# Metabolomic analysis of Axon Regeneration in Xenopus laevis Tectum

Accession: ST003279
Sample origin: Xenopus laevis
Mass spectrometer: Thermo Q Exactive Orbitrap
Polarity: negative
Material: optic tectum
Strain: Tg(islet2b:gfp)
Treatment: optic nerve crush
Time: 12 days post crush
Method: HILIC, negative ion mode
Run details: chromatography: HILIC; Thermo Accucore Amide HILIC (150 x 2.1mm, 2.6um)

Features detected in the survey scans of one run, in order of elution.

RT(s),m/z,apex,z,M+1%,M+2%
180,157.8622,6.2e3,-,-,-
180,267.9531,6.1e3,-,-,-
180,131.0351,6.0e3,-,-,-
180,789.4614,6.0e3,-,-,-
180,245.9474,5.7e3,-,-,-
180,236.0807,5.7e3,-,-,-
180,161.8491,5.5e3,-,-,-
180,203.8440,5.4e3,-,-,-
180,197.9629,5.3e3,-,-,-
180,222.8112,5.2e3,-,-,-
180,253.8270,5.0e3,-,-,-
180,115.0026,4.9e3,-,-,-
181,190.9280,1.3e5,1,2,-
181,107.9927,1.2e5,-,-,-
181,187.8605,1.1e5,-,-,-
181,82.9707,1.1e5,-,-,-
181,189.8576,6.8e4,-,-,-
181,186.0014,6.4e4,-,-,-
181,105.0182,5.1e4,-,-,-
181,180.8991,5.0e4,-,-,-
181,170.8702,2.8e4,-,-,-
181,102.9557,2.0e4,-,-,-
181,176.8167,1.9e4,-,-,-
181,172.8672,1.9e4,-,-,-
181,118.0135,1.7e4,-,-,-
181,182.8962,1.4e4,-,-,-
181,214.8797,1.2e4,-,-,-
181,191.8546,1.1e4,-,-,-
181,130.9557,1.1e4,-,-,-
181,124.9233,8.5e3,-,-,-
181,180.8130,8.3e3,-,-,-
181,179.9023,7.7e3,-,-,-
181,80.9156,7.7e3,-,-,-
181,258.9161,7.6e3,-,-,-
181,204.9438,7.3e3,-,-,-
181,273.8275,7.2e3,-,-,-
181,197.8894,7.1e3,-,-,-
181,275.8245,7.1e3,-,-,-
181,78.9176,6.6e3,-,-,-
181,196.9466,6.3e3,-,-,-
181,89.0232,6.3e3,-,-,-
181,249.9420,6.2e3,-,-,-
181,75.0075,6.0e3,-,-,-
181,142.8957,4.9e3,-,-,-
181,169.8734,4.5e3,-,-,-
186,172.0830,2.8e4,-,-,-
186,91.0007,2.1e4,-,-,-
187,135.0303,1.1e5,-,-,-
187,255.8223,9.2e4,-,-,-
187,205.8393,9.1e4,-,-,-
187,207.8364,9.1e4,-,-,-
187,187.8605,7.1e4,-,-,-
187,136.8621,6.4e4,-,-,-
187,172.0831,4.9e4,-,-,-
187,128.9586,4.8e4,-,-,-
187,180.9725,3.7e4,-,-,-
187,156.0559,3.3e4,-,-,-
187,248.9607,3.0e4,-,-,-
187,209.8335,2.8e4,-,-,-
187,107.9927,2.6e4,-,-,-
187,129.9748,1.9e4,-,-,-
187,218.8169,1.6e4,-,-,-
187,224.8267,1.5e4,-,-,-
187,221.8523,1.4e4,-,-,-
187,219.8551,1.3e4,-,-,-
187,171.0072,1.3e4,-,-,-
187,316.9482,1.2e4,-,-,-
187,199.7995,9.3e3,-,-,-
187,157.8715,8.3e3,-,-,-
187,275.8243,8.1e3,-,-,-
187,172.1477,7.5e3,-,-,-
187,179.8415,7.3e3,-,-,-
187,218.0876,7.3e3,-,-,-
187,131.0353,7.2e3,-,-,-
187,296.9568,7.0e3,-,-,-
187,256.8221,5.9e3,-,-,-
187,332.0966,5.8e3,-,-,-
187,419.2207,5.5e3,-,-,-
187,225.8971,4.6e3,-,-,-
187,87.7126,4.6e3,-,-,-
187,423.2076,4.4e3,-,-,-
189,68.9944,6.4e4,-,-,-
189,172.0904,4.7e4,-,-,-
189,172.1484,5.8e3,-,-,-
190,92.0059,5.0e4,-,-,-
191,180.9725,3.4e4,-,-,-
191,137.0081,2.1e4,-,-,-
191,273.8275,8.0e3,-,-,-
191,87.7131,5.3e3,-,-,-
191,185.8652,5.0e3,-,-,-
191,288.0851,5.0e3,-,-,-
192,173.0844,9.0e4,-,-,-
192,190.9279,8.8e4,-,-,-
192,91.0009,2.6e4,-,-,-
192,112.9824,2.6e4,-,-,-
192,139.0010,2.5e4,-,-,-
192,134.0462,2.4e4,-,-,-
192,107.9927,2.4e4,-,-,-
192,178.8149,1.7e4,-,-,-
192,164.0040,1.4e4,-,-,-
192,125.8992,1.1e4,-,-,-
192,128.9319,9.0e3,-,-,-
193,84.9499,1.0e5,-,-,-
193,193.8151,1.0e5,-,-,-
193,135.9700,2.7e4,-,-,-
193,245.9474,2.0e4,-,-,-
193,222.0801,1.7e4,-,-,-
193,302.0650,8.7e3,-,-,-
193,181.8368,4.5e3,-,-,-
195,105.0182,3.0e4,-,-,-
196,187.0186,5.0e3,-,-,-
198,190.9279,8.6e4,1,5,-
198,135.0302,7.1e4,-,-,-
198,139.0010,2.6e4,-,-,-
198,265.0193,2.5e4,-,-,-
198,134.0462,2.0e4,-,-,-
198,152.0287,2.0e4,-,-,-
198,185.0216,1.6e4,-,-,-
198,254.0802,7.7e3,-,-,-
198,218.0990,7.7e3,-,-,-
198,276.0992,6.4e3,-,-,-
198,210.0710,5.2e3,-,-,-
198,850.5617,5.1e3,-,-,-
198,233.0068,4.4e3,-,-,-
201,195.0505,1.5e4,-,-,-
201,172.0636,1.0e4,-,-,-
201,286.0723,7.8e3,-,-,-
201,248.0403,6.3e3,-,-,-
201,301.1002,6.3e3,-,-,-
201,172.0999,5.7e3,-,-,-
203,164.8354,1.0e5,-,-,-
203,172.0834,8.4e4,-,-,-
203,105.0182,7.6e4,-,-,-
203,128.9586,7.2e4,-,-,-
203,107.9927,5.6e4,-,-,-
203,234.9875,5.2e4,-,-,-
203,231.9316,4.8e4,-,-,-
203,187.8607,4.8e4,-,-,-
203,137.0082,4.7e4,-,-,-
203,214.0215,4.6e4,-,-,-
203,156.0559,4.1e4,-,-,-
203,197.0312,3.8e4,-,-,-
203,187.0023,2.7e4,-,-,-
203,118.0135,2.5e4,-,-,-
203,129.9748,2.1e4,-,-,-
203,182.8962,2.0e4,-,-,-
203,103.0025,1.5e4,-,-,-
203,236.9846,1.5e4,-,-,-
203,267.9532,1.2e4,-,-,-
203,172.0956,1.2e4,-,-,-
203,164.1016,1.0e4,-,-,-
203,346.1871,9.6e3,-,-,-
203,118.9298,8.1e3,-,-,-
203,179.8402,7.5e3,-,-,-
203,184.0191,7.0e3,-,-,-
203,805.5805,6.8e3,-,-,-
203,152.0224,6.1e3,-,-,-
203,170.0231,5.7e3,-,-,-
203,157.0629,5.2e3,-,-,-
203,87.7154,5.2e3,-,-,-
203,991.8685,5.0e3,-,-,-
203,258.0542,4.9e3,-,-,-
203,91.8756,4.6e3,-,-,-
204,172.1473,1.1e4,-,-,-
207,189.8575,2.7e4,-,-,-
207,382.1638,1.1e4,-,-,-
207,172.0559,6.9e3,-,-,-
208,162.9816,1.2e5,1,3,-
208,68.9944,7.7e4,-,-,-
208,352.0730,4.8e4,1,16,-
208,84.9894,1.6e4,-,-,-
208,224.9826,1.6e4,-,-,-
208,148.9517,1.3e4,-,-,-
208,208.9876,1.0e4,-,-,-
208,87.7154,6.5e3,-,-,-
208,789.4201,6.0e3,-,-,-
209,172.0833,1.1e5,-,-,-
209,180.9726,6.8e4,-,-,-
209,248.9607,5.1e4,-,-,-
209,172.0811,3.3e4,-,-,-
209,139.0010,2.9e4,-,-,-
209,129.9749,2.9e4,-,-,-
209,316.9483,2.3e4,-,-,-
209,172.0629,2.3e4,-,-,-
209,90.9931,1.7e4,-,-,-
209,90.9793,1.6e4,-,-,-
209,172.0994,1.6e4,-,-,-
209,422.2308,1.3e4,-,-,-
209,262.9763,1.3e4,-,-,-
209,91.0103,1.2e4,-,-,-
209,325.1847,1.2e4,-,-,-
209,804.5774,1.1e4,-,-,-
209,384.9360,1.0e4,-,-,-
209,264.9348,9.2e3,-,-,-
209,159.8685,8.0e3,-,-,-
209,87.7165,6.0e3,-,-,-
209,87.0076,4.7e3,-,-,-
209,216.1414,4.7e3,-,-,-
209,150.9408,4.5e3,-,-,-
211,87.7168,6.3e3,-,-,-
